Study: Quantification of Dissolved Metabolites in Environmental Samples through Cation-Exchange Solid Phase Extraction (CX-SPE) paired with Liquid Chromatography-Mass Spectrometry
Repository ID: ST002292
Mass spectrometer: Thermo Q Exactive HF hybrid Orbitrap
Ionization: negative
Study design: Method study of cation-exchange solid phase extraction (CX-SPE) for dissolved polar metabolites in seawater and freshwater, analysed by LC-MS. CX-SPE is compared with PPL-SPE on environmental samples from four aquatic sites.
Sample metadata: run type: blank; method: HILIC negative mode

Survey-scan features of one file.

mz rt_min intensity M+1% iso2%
145.051 2.61 3.5e5 - -
154.998 2.63 6.0e4 - -
212.018 2.64 7.5e4 - -
61.027 2.66 6.7e4 - -
191.057 2.66 5.2e4 - -
88.047 2.68 7.3e4 - -
152.046 2.68 7.0e4 - -
187.073 2.68 5.1e4 - -
161.035 2.68 4.4e4 - -
193.073 2.68 4.2e4 - -
189.089 2.68 4.1e4 - -
326.188 2.68 4.1e4 - -
122.035 2.69 3.2e5 - -
186.078 2.69 2.9e5 - -
177.078 2.69 2.2e5 - -
173.083 2.69 2.1e5 - -
162.078 2.69 1.9e5 - -
272.019 2.69 1.6e5 - -
121.040 2.69 1.5e5 - -
248.054 2.69 1.1e5 - -
160.062 2.69 1.1e5 - -
158.046 2.69 9.3e4 - -
188.057 2.69 6.6e4 - -
255.100 2.69 6.4e4 - -
243.100 2.69 6.2e4 - -
211.074 2.69 5.9e4 - -
199.074 2.69 5.5e4 - -
205.073 2.69 5.4e4 - -
146.046 2.69 5.4e4 - -
176.094 2.69 5.1e4 - -
123.019 2.69 5.1e4 - -
230.105 2.69 5.1e4 - -
201.089 2.69 4.7e4 - -
147.030 2.69 4.6e4 - -
147.056 2.69 4.6e4 - -
172.051 2.69 4.4e4 - -
144.045 2.71 1.4e5 - -
227.181 2.71 5.8e4 - -
155.946 2.71 4.6e4 - -
78.973 2.71 4.3e4 - -
